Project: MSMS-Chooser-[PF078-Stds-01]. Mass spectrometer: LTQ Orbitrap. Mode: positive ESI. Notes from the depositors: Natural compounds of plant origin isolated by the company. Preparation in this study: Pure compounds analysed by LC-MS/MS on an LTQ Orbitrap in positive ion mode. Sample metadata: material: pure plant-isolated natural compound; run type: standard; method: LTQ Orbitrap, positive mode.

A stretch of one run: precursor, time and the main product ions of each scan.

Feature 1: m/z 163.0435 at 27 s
over 10%: 84.9600, 85.0297, 103.0400 | up to 10%: 79.0216, 81.0174, 83.0166, 85.0591, 102.9705

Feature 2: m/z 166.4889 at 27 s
over 10%: 61.0113, 62.0191, 62.9905, 78.0138, 79.0216, 114.9861, 123.9911, 132.9603, 134.9561, 143.9902, 144.9880, 148.9558, 150.9510, 152.9666

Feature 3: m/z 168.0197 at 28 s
over 10%: 61.0113, 62.0191, 62.9905, 78.0138, 79.0216, 108.0164, 114.9860, 123.9913, 134.9559, 138.0179, 144.9877, 150.9509, 152.9665 | up to 10%: 134.9198

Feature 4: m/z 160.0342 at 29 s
over 10%: 79.0218, 80.0210, 80.0251, 81.0175, 82.0208 | up to 10%: 63.9984, 65.9942

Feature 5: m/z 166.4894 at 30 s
over 10%: 61.0114, 62.0192, 62.9906, 78.0140, 79.0217, 114.9864, 122.9939, 132.9609, 134.9565, 143.9906, 148.9557, 150.9514, 150.9711 | up to 10%: 123.9919

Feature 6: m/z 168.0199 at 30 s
over 10%: 61.0114, 62.9906, 78.0139, 79.0217, 108.0165, 114.9862, 123.9914, 134.9561, 138.0182, 144.9879, 150.9511, 152.9667 | up to 10%: 62.0192, 99.0114

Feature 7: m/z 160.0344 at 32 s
over 10%: 79.0217, 80.0209, 80.0250, 81.0175, 82.0207 | up to 10%: 63.9984, 65.9942

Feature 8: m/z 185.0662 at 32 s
over 10%: 62.0192, 62.9905, 65.0062, 78.0139, 79.0217, 107.0526, 124.9913, 145.9870, 153.9593 | up to 10%: 61.0113, 114.9862, 123.9914, 154.9936, 168.9616

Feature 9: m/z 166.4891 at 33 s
over 10%: 61.0114, 62.0192, 62.9906, 78.0139, 79.0217, 114.9860, 123.9916, 132.9607, 134.9558, 143.9905, 148.9560, 150.9510, 150.9713, 152.9665

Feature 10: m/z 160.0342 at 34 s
over 10%: 79.0217, 80.0210, 80.0251, 81.0175, 82.0207 | up to 10%: 63.9984, 65.9942

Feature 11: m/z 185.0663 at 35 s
over 10%: 65.0062, 79.0217, 107.0526 | up to 10%: 62.0191, 62.9906, 78.0139, 124.9913, 145.9876, 153.9594, 154.9933, 168.9617

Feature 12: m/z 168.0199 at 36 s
over 10%: 61.0113, 62.9906, 78.0138, 79.0216, 108.0165, 114.9860, 123.9913, 134.9560, 138.0181, 144.9877, 150.9510, 152.9666 | up to 10%: 62.0191, 80.0096

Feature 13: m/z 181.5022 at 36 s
over 10%: 63.9984, 78.0139, 101.0033, 102.9990, 134.9559, 150.9510, 178.9461 | up to 10%: 61.0112, 62.9906, 79.0216, 84.9600, 108.0163, 136.9529, 152.9670

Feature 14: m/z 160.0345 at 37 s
over 10%: 79.0216, 80.0209, 80.0250, 81.0174, 82.0207 | up to 10%: 63.9983, 65.9941

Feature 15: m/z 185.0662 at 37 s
over 10%: 65.0062, 78.0138, 79.0216, 107.0525 | up to 10%: 62.0191, 62.9905, 123.9911, 124.9914, 145.9867, 152.9512, 153.9594, 154.9930, 168.9612, 170.9610

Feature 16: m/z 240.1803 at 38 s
over 10%: 84.9601, 162.9736, 180.9842, 198.9948 | up to 10%: 62.0191, 102.9704, 134.9787

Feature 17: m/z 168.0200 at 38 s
over 10%: 61.0113, 62.0192, 62.9906, 78.0139, 79.0217, 108.0165, 114.9862, 123.9914, 134.9561, 138.0181, 144.9878, 150.9510, 152.9666 | up to 10%: 145.9856

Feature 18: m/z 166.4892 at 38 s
over 10%: 61.0113, 62.0192, 62.9906, 78.0139, 79.0217, 114.9860, 123.9913, 124.9899, 132.9604, 134.9563, 143.9901, 148.9555, 150.9511, 150.9713

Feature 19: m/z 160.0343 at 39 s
over 10%: 79.0216, 80.0209, 80.0250, 81.0174, 82.0207 | up to 10%: 63.9984, 65.9941

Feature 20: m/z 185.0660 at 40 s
over 10%: 62.0191, 62.9906, 65.0062, 78.0139, 79.0217, 107.0527, 123.9917, 124.9914, 145.9872, 153.9594, 154.9933 | up to 10%: 115.9846, 152.9513, 168.9613

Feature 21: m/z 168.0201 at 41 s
over 10%: 61.0113, 62.9906, 78.0139, 79.0217, 108.0166, 114.9861, 123.9915, 134.9560, 138.0181, 144.9878, 150.9511, 152.9667 | up to 10%: 62.0192, 134.9197

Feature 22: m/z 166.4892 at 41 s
over 10%: 61.0114, 62.0192, 62.9906, 78.0139, 79.0217, 114.9861, 120.0808, 123.9914, 132.9608, 134.9560, 143.9900, 148.9555, 150.9509, 150.9711

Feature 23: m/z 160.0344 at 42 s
over 10%: 79.0216, 80.0208, 80.0250, 81.0174, 82.0207 | up to 10%: 63.9984, 65.9941

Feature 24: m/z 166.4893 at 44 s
over 10%: 61.0113, 62.0192, 62.9906, 78.0139, 79.0217, 113.9884, 114.9863, 120.0807, 124.9899, 132.9608, 134.9559, 148.9557, 150.9511, 150.9714

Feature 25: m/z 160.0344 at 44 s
over 10%: 79.0218, 80.0210, 80.0252, 81.0176, 82.0209 | up to 10%: 63.0072, 63.9985, 65.9943

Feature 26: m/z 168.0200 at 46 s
over 10%: 61.0113, 62.9906, 78.0138, 79.0216, 108.0165, 114.9860, 123.9914, 134.9560, 138.0180, 144.9877, 150.9510, 152.9666 | up to 10%: 62.0191, 129.0127

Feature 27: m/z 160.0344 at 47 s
over 10%: 79.0216, 80.0208, 80.0249, 81.0173, 82.0206 | up to 10%: 63.0069, 63.9982, 65.9940

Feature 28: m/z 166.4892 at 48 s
over 10%: 61.0112, 62.0192, 62.9905, 78.0139, 79.0217, 114.9861, 120.0804, 124.9902, 132.9606, 134.9561, 144.9880, 148.9558, 150.9509, 150.9713

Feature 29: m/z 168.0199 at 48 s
over 10%: 61.0114, 62.0192, 62.9906, 78.0139, 79.0217, 108.0166, 114.9862, 123.9916, 134.9562, 138.0183, 144.9878, 150.9511, 152.9667 | up to 10%: 134.9198

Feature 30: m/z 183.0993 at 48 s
over 10%: 62.0192, 79.0218, 98.9843, 114.9864, 115.9812, 122.9938, 123.9915, 144.9878, 150.9511, 168.9616, 183.0992 | up to 10%: 106.9765, 123.0123, 136.9775

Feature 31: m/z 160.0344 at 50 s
over 10%: 79.0217, 80.0209, 80.0251, 81.0175, 82.0207 | up to 10%: 63.9986, 65.9941, 72.0813

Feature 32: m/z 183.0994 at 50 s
over 10%: 62.0190, 79.0217, 95.0498, 114.9858, 115.9812, 123.9911, 144.9875, 168.9610, 183.0990 | up to 10%: 65.9512, 98.9840, 113.9640, 148.1043, 150.9510

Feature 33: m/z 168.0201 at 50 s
over 10%: 61.0113, 62.0192, 62.9906, 78.0138, 79.0216, 108.0165, 114.9861, 123.9914, 134.9560, 138.0181, 144.9879, 150.9510, 152.9666 | up to 10%: 99.0110

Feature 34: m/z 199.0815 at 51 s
over 10%: 57.0704, 65.0061, 121.0680 | up to 10%: 51.0072, 98.0239, 100.0751, 153.0690

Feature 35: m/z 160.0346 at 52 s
over 10%: 79.0217, 80.0210, 80.0251, 81.0175, 82.0208 | up to 10%: 63.9985, 65.9942, 118.0017

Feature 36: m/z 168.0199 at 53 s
over 10%: 61.0113, 62.9906, 78.0139, 79.0216, 108.0165, 114.9861, 123.9915, 134.9560, 138.0182, 144.9878, 150.9511, 152.9665 | up to 10%: 62.0192, 134.9198

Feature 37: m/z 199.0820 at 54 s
over 10%: 57.0706, 65.0062, 121.0682 | up to 10%: 79.0217

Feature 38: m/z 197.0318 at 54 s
over 10%: 56.9655, 57.0706, 79.0218, 107.0003, 116.0052, 128.0233, 134.9557, 134.9788, 137.0287, 146.0339, 158.0249, 167.0303, 180.9662 | up to 10%: 102.9528

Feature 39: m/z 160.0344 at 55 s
over 10%: 79.0217, 80.0209, 80.0250, 81.0174, 82.0207 | up to 10%: 63.9983, 65.9942, 72.0812, 118.0014

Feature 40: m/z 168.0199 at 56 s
over 10%: 61.0114, 62.9906, 78.0139, 79.0217, 108.0166, 114.9863, 123.9916, 134.9562, 138.0183, 144.9879, 150.9512, 152.9667 | up to 10%: 62.0192, 134.9199

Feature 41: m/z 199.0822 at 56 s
over 10%: 57.0705, 65.0061, 121.0680 | up to 10%: 79.0217

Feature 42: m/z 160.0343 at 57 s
over 10%: 79.0217, 80.0209, 80.0251, 81.0175, 82.0207 | up to 10%: 63.9984, 65.9942, 72.0812, 118.0014

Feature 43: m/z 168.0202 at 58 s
over 10%: 61.0114, 62.0192, 62.9906, 78.0139, 79.0217, 108.0166, 114.9863, 123.9915, 134.9561, 138.0182, 144.9878, 150.9511, 152.9668 | up to 10%: 129.0128

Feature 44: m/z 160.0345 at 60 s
over 10%: 79.0217, 80.0209, 80.0251, 81.0174, 82.0207 | up to 10%: 63.9983, 65.9942, 72.0815, 118.0013

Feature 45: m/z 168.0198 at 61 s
over 10%: 61.0113, 62.9906, 78.0138, 79.0216, 108.0165, 114.9860, 123.9912, 134.9197, 134.9560, 138.0181, 144.9879, 150.9511, 152.9664 | up to 10%: 129.0126

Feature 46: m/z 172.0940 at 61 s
over 10%: 94.0323, 148.9770, 172.0943 | up to 10%: 88.9255, 92.0109, 130.9663

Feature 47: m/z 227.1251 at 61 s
over 10%: 139.0091, 167.0036, 227.1251 | up to 10%: 61.0113, 150.9512, 185.0149

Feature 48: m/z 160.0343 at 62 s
over 10%: 79.0217, 80.0209, 80.0251, 81.0175, 82.0208 | up to 10%: 63.9984, 65.9942, 72.0815, 108.9963, 118.0017

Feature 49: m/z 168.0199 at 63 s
over 10%: 61.0113, 62.0191, 62.9906, 78.0138, 79.0216, 108.0165, 114.9859, 123.9913, 134.9197, 134.9560, 138.0180, 144.9876, 150.9510, 152.9665

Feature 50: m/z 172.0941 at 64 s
over 10%: 94.0323, 130.9663, 148.9771, 172.0942 | up to 10%: 79.0218, 85.9264, 89.9404, 124.0111

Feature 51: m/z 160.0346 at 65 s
over 10%: 79.0217, 80.0209, 80.0251, 81.0174, 82.0207 | up to 10%: 63.0072, 63.9983, 65.9943, 72.0813, 118.0016

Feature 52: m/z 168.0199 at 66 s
over 10%: 61.0113, 62.9906, 78.0139, 79.0217, 99.0115, 108.0164, 114.9860, 123.9914, 134.9198, 134.9561, 138.0182, 144.9877, 150.9510, 152.9666

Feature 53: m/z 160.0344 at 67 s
over 10%: 79.0217, 80.0209, 80.0251, 81.0175, 82.0207 | up to 10%: 63.9984, 65.9941, 72.0813, 118.0017

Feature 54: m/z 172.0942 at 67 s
over 10%: 94.0322, 107.9504, 130.9662, 148.9769, 172.0945 | up to 10%: 63.8848, 89.9402, 91.0325, 102.0084, 167.0643

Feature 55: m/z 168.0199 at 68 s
over 10%: 61.0113, 62.9906, 78.0139, 79.0217, 99.0115, 108.0166, 114.9859, 129.0130, 134.9200, 134.9561, 138.0182, 144.9881, 150.9510, 152.9667

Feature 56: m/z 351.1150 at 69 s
over 10%: 227.0952, 245.1060, 273.1009 | up to 10%: 56.9654, 84.9601, 96.9833, 97.1218, 243.1637, 255.0912, 273.9255, 341.7063

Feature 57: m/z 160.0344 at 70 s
over 10%: 79.0216, 80.0209, 80.0250, 81.0174, 82.0207 | up to 10%: 63.9983, 65.9941, 72.0812, 108.9963, 118.0012

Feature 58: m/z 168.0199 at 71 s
over 10%: 61.0113, 62.0191, 62.9905, 78.0138, 79.0216, 108.0164, 114.9859, 123.9915, 134.9194, 134.9559, 138.0179, 144.9878, 150.9508, 152.9665

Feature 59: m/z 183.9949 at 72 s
over 10%: 62.0191, 79.0217, 114.9860, 123.9910, 144.9881, 150.9511, 161.0024, 168.9616 | up to 10%: 134.9186

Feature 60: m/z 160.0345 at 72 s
over 10%: 79.0217, 80.0209, 80.0251, 81.0174, 82.0207 | up to 10%: 63.9983, 65.9943, 72.0813, 113.9631, 116.0055, 117.0034, 118.0017

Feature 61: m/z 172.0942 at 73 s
over 10%: 89.9403, 94.0324, 130.9665, 148.9770, 172.0943 | up to 10%: 107.9505, 125.9607

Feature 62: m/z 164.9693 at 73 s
over 10%: 62.0191, 79.0217, 84.9602, 114.9862, 123.9914, 134.9197, 144.9880, 150.9511 | up to 10%: 61.0113, 75.0756, 86.9559, 148.9187, 152.9299

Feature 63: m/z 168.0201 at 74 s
over 10%: 61.0114, 62.0191, 62.9906, 78.0139, 79.0216, 108.0166, 114.9861, 129.0125, 134.9198, 134.9560, 138.0181, 144.9877, 150.9511, 152.9668

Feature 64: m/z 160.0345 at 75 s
over 10%: 79.0217, 80.0209, 80.0251, 81.0174, 82.0207 | up to 10%: 63.9984, 65.9941, 72.0814, 92.0036, 108.9964, 113.9632, 116.0051, 118.0011, 127.0062

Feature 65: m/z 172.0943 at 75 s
over 10%: 94.0323, 130.9662, 148.9766, 172.0942 | up to 10%: 89.9402, 92.0111, 107.9501

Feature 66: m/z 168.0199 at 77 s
over 10%: 61.0112, 62.9905, 78.0138, 79.0216, 108.0164, 114.9862, 123.9915, 129.0128, 134.9194, 134.9559, 138.0179, 144.9875, 150.9509, 152.9667

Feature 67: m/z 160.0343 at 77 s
over 10%: 79.0217, 80.0209, 80.0251, 81.0175, 82.0208 | up to 10%: 63.9984, 65.9941, 72.0812, 107.0001, 108.9964, 116.0054, 118.0013, 129.9530

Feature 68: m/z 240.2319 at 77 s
over 10%: 84.9600, 162.9734, 180.9840, 198.9946 | up to 10%: 102.9703, 134.9782

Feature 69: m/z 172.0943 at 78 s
over 10%: 89.9401, 94.0324, 107.9507, 130.9664, 148.9769, 172.0944

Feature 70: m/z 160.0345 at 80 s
over 10%: 79.0217, 80.0209, 80.0250, 81.0174, 82.0207 | up to 10%: 55.9350, 63.0071, 63.9984, 65.9941, 72.0814, 108.9961, 116.0052, 118.0017, 146.9603

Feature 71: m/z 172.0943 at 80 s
over 10%: 89.9401, 94.0323, 107.9503, 130.9662, 148.9769, 172.0941 | up to 10%: 125.9610, 128.9509, 150.0143

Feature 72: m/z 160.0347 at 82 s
over 10%: 79.0217, 80.0210, 80.0251, 81.0175, 82.0208, 116.0055 | up to 10%: 55.9353, 56.9356, 63.9985, 65.9942, 72.0815, 107.0000, 113.9638, 118.0017

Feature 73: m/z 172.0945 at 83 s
over 10%: 89.9401, 94.0321, 148.9770, 172.0943 | up to 10%: 92.0106, 107.9502, 125.9609, 130.9666

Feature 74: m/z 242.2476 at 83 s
over 10%: 81.0702, 84.9600, 162.9735, 163.9764, 164.9687, 180.9839, 181.9873, 182.9789 | up to 10%: 85.9634, 88.1124, 102.9705, 198.9936, 200.9906, 242.2475

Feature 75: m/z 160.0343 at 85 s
over 10%: 79.0217, 80.0209, 80.0250, 81.0174, 82.0207, 118.0012 | up to 10%: 55.9350, 63.9983, 65.9941, 72.0813, 108.9965, 113.9636, 116.0050, 129.9519

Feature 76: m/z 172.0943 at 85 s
over 10%: 89.9401, 94.0325, 130.9666, 148.9771, 172.0942 | up to 10%: 58.9428, 66.0131, 104.0107, 107.9504, 125.9602, 128.9505

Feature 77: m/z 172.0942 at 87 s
over 10%: 89.9400, 94.0324, 130.9662, 148.9770, 172.0941 | up to 10%: 54.0781, 58.9475, 72.9371, 76.0219, 107.9506, 128.9500

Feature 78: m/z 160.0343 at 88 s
over 10%: 79.0216, 80.0208, 80.0250, 81.0174, 82.0206, 116.0052, 118.0017 | up to 10%: 55.9351, 63.9981, 65.9940, 72.0814, 106.9999, 113.9635, 125.0101

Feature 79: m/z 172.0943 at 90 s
over 10%: 89.9402, 94.0323, 107.9505, 130.9664, 148.9770, 172.0942 | up to 10%: 89.9459, 112.1272, 125.9610, 136.1199, 148.0498, 150.0146

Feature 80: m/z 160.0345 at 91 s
over 10%: 79.0217, 80.0209, 80.0251, 81.0174, 82.0207, 116.0052, 118.0016 | up to 10%: 55.9351, 72.0812, 92.0104, 106.9995, 113.9641, 129.9527, 131.9742

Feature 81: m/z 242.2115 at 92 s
over 10%: 84.9600, 85.9634, 162.9734, 163.9760, 164.9692, 180.9840, 181.9866, 182.9792 | up to 10%: 56.9655, 62.0191, 86.9642, 90.0914, 102.9705, 198.9937

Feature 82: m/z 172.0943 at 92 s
over 10%: 89.9401, 94.0323, 107.9504, 130.9661, 148.9768, 172.0941 | up to 10%: 110.0365, 125.9607, 128.9504, 150.0140

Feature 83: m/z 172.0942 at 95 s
over 10%: 89.9401, 94.0322, 107.9503, 125.9608, 130.9664, 148.9767, 172.0941 | up to 10%: 71.9300, 74.9969, 150.0147

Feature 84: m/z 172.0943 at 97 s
over 10%: 89.9402, 94.0323, 107.9502, 125.9609, 130.9659, 148.9769, 150.0139, 172.0940 | up to 10%: 63.0236, 71.9300, 102.1343, 128.9505

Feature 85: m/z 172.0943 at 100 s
over 10%: 89.9401, 94.0323, 130.9669, 148.9770, 172.0941 | up to 10%: 65.9518, 71.9299, 91.0570, 92.0107, 107.9505, 125.9612, 128.9500, 146.9618, 150.0146

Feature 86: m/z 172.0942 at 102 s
over 10%: 89.9402, 94.0323, 107.9504, 130.9662, 148.9769, 150.0139, 172.0941 | up to 10%: 56.9081, 57.9782, 74.0877, 84.9598, 90.9477, 125.9607

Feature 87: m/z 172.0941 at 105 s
over 10%: 89.9401, 94.0323, 107.9504, 125.9607, 130.9659, 148.9770, 150.0138, 172.0939 | up to 10%: 63.9004, 75.8932, 122.0196, 132.9737

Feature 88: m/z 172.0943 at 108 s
over 10%: 89.9403, 94.0322, 107.9504, 125.9609, 130.9661, 148.9768, 150.0144, 172.0941 | up to 10%: 55.9348, 71.9298, 92.0096, 122.0189, 145.9911

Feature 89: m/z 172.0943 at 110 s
over 10%: 89.9400, 94.0325, 107.9504, 125.9608, 130.9660, 148.9771, 150.0141, 172.0941 | up to 10%: 71.9298, 73.9200, 92.0106

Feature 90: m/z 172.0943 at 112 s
over 10%: 89.9400, 94.0322, 107.9504, 130.9659, 148.9769, 172.0941 | up to 10%: 71.9297, 72.9679, 84.9602, 125.9609, 128.1144, 128.9509, 150.0137

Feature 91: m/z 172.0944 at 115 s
over 10%: 89.9402, 94.0322, 107.9503, 125.9612, 130.9665, 148.9769, 172.0942 | up to 10%: 107.1290, 122.0188, 150.0143
